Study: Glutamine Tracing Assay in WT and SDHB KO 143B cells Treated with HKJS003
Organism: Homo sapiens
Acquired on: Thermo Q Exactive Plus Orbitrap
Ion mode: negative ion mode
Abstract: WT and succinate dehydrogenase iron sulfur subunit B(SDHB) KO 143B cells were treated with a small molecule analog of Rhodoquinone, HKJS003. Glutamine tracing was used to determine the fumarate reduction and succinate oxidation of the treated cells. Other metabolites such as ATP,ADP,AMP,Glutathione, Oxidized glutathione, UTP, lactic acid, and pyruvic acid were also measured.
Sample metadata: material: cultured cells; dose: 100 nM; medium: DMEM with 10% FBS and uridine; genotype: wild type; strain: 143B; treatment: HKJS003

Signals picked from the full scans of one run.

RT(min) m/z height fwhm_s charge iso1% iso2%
5.26 130.086 8.6e6 6 - - -
5.26 90.026 5.9e6 16 - - -
5.26 107.035 5.4e6 7 - - -
5.26 186.045 2.7e6 12 1 7 28
5.26 89.020 1.0e6 9 - - -
5.26 87.008 8.0e5 23 - - -
5.28 106.040 1.4e7 20 - - -
5.28 83.024 3.4e6 20 1 5 -
5.28 132.056 2.8e6 6 - - -
5.28 91.027 1.3e6 16 - - -
5.28 89.026 1.2e6 10 - - -
5.28 122.035 1.1e6 21 - - -
5.28 82.029 1.1e6 10 - - -
5.28 99.019 8.2e5 16 - - -
5.31 131.090 1.7e6 6 - - -
5.31 89.026 1.1e6 14 - - -
5.38 89.023 1.4e8 10 - - -
5.38 107.035 5.2e6 7 - - -
5.38 146.965 1.3e6 14 - - -
5.38 166.054 1.0e6 13 - - -
5.38 115.039 5.5e5 44 - - -
5.40 130.086 3.7e7 36 1 7 -
5.50 106.040 1.3e7 10 - - -
5.50 132.056 2.9e6 13 - - -
5.50 133.051 1.5e6 6 - - -
5.50 136.051 9.3e5 30 - - -
5.52 89.023 2.7e7 6 - - -
5.54 133.045 5.3e5 6 - - -
5.59 89.023 1.9e7 7 - - -
5.59 224.094 7.4e6 17 1 3 -
5.64 133.045 9.0e5 6 - - -
5.66 134.048 2.2e7 16 - - -
5.66 128.034 8.6e6 19 - - -
5.66 133.051 3.4e6 16 1 5 -
5.66 132.056 2.6e6 7 - - -
5.69 89.023 1.3e7 9 - - -
5.71 148.043 3.7e6 6 - - -
5.74 131.083 4.3e6 34 1 7 -
5.76 132.056 2.9e6 6 - - -
5.76 208.028 1.5e6 14 1 8 4
5.78 106.040 1.2e7 7 - - -
5.81 148.043 6.9e6 6 1 9 5
5.85 203.082 5.6e6 14 1 11 -
5.88 194.083 1.2e6 14 - - -
5.90 106.040 1.3e7 6 - - -
5.93 132.056 3.3e6 13 - - -
5.93 157.123 2.5e6 67 - - -
5.93 122.035 9.8e5 16 - - -
5.95 89.023 1.0e7 12 - - -
5.95 129.091 6.2e5 116 - - -
5.97 106.040 1.0e7 6 - - -
5.97 98.024 7.4e5 193 - - -
6.00 146.045 4.8e6 16 1 7 -
6.00 148.051 2.3e6 19 - - -
6.05 137.035 5.6e5 45 - - -
6.19 89.023 7.9e6 17 - - -
6.22 109.040 4.5e6 82 - - -
6.22 132.056 4.2e6 16 1 8 -
6.22 157.123 2.5e6 25 - - -
6.22 91.029 1.9e6 35 - - -
6.22 82.029 1.2e6 27 - - -
6.22 136.051 1.2e6 30 1 6 -
6.22 124.051 9.9e5 82 - - -
6.22 82.040 8.3e5 81 - - -
6.24 166.054 1.0e6 56 1 12 -
6.27 243.062 6.4e5 14 1 12 -
6.38 107.035 7.0e6 27 - - -
6.38 121.051 1.3e6 22 - - -
6.43 151.025 2.5e6 16 - - -
6.48 89.023 6.5e6 6 - - -
6.48 91.029 1.5e6 10 - - -
6.48 115.039 5.9e5 42 - - -
6.50 132.056 3.3e6 20 - - -
6.50 157.123 2.6e6 36 - - -
6.53 116.071 2.3e7 16 1 6 -
6.55 117.068 1.2e6 17 - - -
6.62 89.023 4.9e6 6 - - -
6.62 76.969 7.3e5 97 - - -
6.65 172.957 1.0e6 72 - - -
6.72 91.029 1.4e6 9 - - -
6.77 83.024 3.8e6 56 1 5 -
6.77 136.051 1.6e6 11 - - -
6.77 82.029 1.5e6 30 - - -
6.77 186.078 1.2e6 63 - - -
6.77 110.035 7.9e5 55 - - -
6.77 81.045 7.7e5 89 - - -
6.77 173.083 6.1e5 72 - - -
6.79 114.055 2.8e6 14 1 6 -
6.79 146.965 5.6e5 39 - - -
6.82 202.048 1.2e6 24 - - -
6.82 119.072 1.0e6 13 - - -
6.82 120.069 7.1e5 13 - - -
6.82 399.097 5.7e5 13 1 20 7
6.84 180.066 2.7e7 14 1 10 1
6.84 212.023 1.3e6 16 1 7 -
6.84 265.044 8.7e5 16 1 15 -
6.84 383.123 4.2e6 13 1 18 -
6.86 354.032 1.4e6 14 1 12 3
6.89 145.051 4.1e6 26 1 8 4
6.89 131.035 2.9e6 9 1 6 18
6.89 157.051 1.9e6 9 - - -
6.89 171.067 1.8e6 9 1 8 -
6.89 122.035 1.8e6 9 1 7 5
6.89 118.040 1.8e6 19 1 6 -
6.89 130.040 1.8e6 19 - - -
6.89 134.035 1.8e6 26 1 6 4
6.89 120.056 1.8e6 21 - - -
6.89 121.051 1.7e6 21 - - -
6.89 92.024 1.6e6 26 - - -
6.89 163.062 1.5e6 37 - - -
6.89 105.045 1.3e6 65 1 10 85
6.89 159.067 1.3e6 89 - - -
6.89 90.008 1.2e6 7 - - -
6.89 107.024 1.2e6 7 - - -
6.89 175.062 1.1e6 25 - - -
6.89 150.066 1.1e6 84 - - -
6.89 147.067 9.6e5 63 - - -
6.89 172.062 9.4e5 6 - - -
6.89 93.008 9.3e5 6 - - -
6.89 162.066 9.2e5 25 - - -
6.89 108.019 8.6e5 23 - - -
6.89 189.078 8.0e5 20 - - -
6.89 121.040 7.8e5 56 - - -
6.89 187.062 7.6e5 7 - - -
6.89 198.078 7.6e5 21 - - -
6.89 173.046 7.2e5 9 - - -
6.89 144.056 7.1e5 39 - - -
6.89 95.024 7.1e5 63 - - -
6.89 177.078 6.6e5 9 - - -
6.89 146.035 6.6e5 9 - - -
6.89 202.073 6.6e5 20 - - -
6.89 161.046 6.6e5 6 - - -
6.89 160.051 6.3e5 32 - - -
6.89 146.071 6.0e5 21 - - -
6.89 119.024 5.7e5 19 - - -
6.89 93.033 5.7e5 214 - - -
6.89 158.046 5.5e5 6 - - -
6.89 116.024 5.3e5 20 - - -
6.89 125.035 5.3e5 25 - - -
6.89 216.089 5.2e5 9 - - -
6.98 136.051 9.9e5 6 - - -
7.01 91.029 1.5e6 6 - - -
7.15 136.051 9.1e5 7 - - -
7.15 143.107 7.5e5 89 1 10 -
7.18 106.040 1.4e7 29 - - -
7.18 89.023 4.7e6 16 - - -
7.18 132.056 3.4e6 27 - - -
7.18 148.051 1.3e6 38 - - -
7.20 135.029 5.1e6 19 1 5 -
7.25 323.079 6.2e5 10 1 14 2
7.27 91.029 1.2e6 6 - - -
7.30 367.106 1.2e6 13 1 13 3
7.34 179.055 1.2e6 16 1 8 -
7.37 215.032 1.9e7 13 1 6 34
7.37 167.020 6.7e6 10 1 6 -
7.39 283.030 1.8e6 10 1 6 5
7.39 319.007 8.0e5 9 1 15 38
7.39 134.894 7.2e5 35 - - -
7.39 361.008 6.4e5 7 1 17 5
7.39 80.916 6.2e5 19 - - -
7.39 78.918 5.6e5 19 - - -
7.42 165.837 2.2e6 25 - - -
7.42 163.839 2.1e6 25 - - -
7.42 91.029 1.1e6 7 - - -
7.42 167.833 6.9e5 25 - - -
7.44 208.934 3.3e6 13 - - -
7.44 162.842 1.7e6 23 - - -
7.44 164.839 1.5e6 23 - - -
7.44 210.931 1.4e6 12 - - -
7.44 166.835 7.0e5 22 - - -
7.45 245.043 5.0e6 9 1 6 2
7.46 132.056 2.9e6 13 - - -
7.46 136.051 1.0e6 19 - - -
7.46 288.909 5.6e5 21 - - -
7.49 89.023 5.3e6 10 - - -
7.49 157.036 2.8e6 13 1 6 -
7.49 330.919 8.2e5 19 1 25 49
7.49 289.070 6.1e5 12 1 10 33
7.49 312.909 9.4e5 20 - - -
7.51 92.927 3.0e6 22 - - -
7.51 94.924 2.1e6 22 - - -
7.51 418.113 5.3e5 13 1 16 34
7.52 285.046 2.2e6 14 1 5 3
7.52 258.921 6.2e5 19 - - -
7.52 284.050 5.5e5 14 - - -
7.56 217.048 9.3e6 17 1 7 34
7.56 128.891 3.2e6 16 1 14 -
7.56 181.071 2.0e6 16 1 7 -
7.59 246.057 6.2e5 19 1 8 33
7.61 96.969 7.4e6 13 1 2 39
7.61 165.040 8.4e5 16 - - -
7.63 198.954 1.2e6 17 - - -
7.66 130.888 4.0e6 19 1 13 38
7.68 232.925 1.1e6 20 - - -
7.68 112.984 7.4e5 26 - - -
7.69 287.142 6.6e5 12 - - -
7.71 89.023 8.3e6 10 - - -
7.71 319.007 1.4e6 6 1 14 34
7.71 283.030 1.3e6 6 1 5 2
7.71 286.912 1.3e6 21 - - -
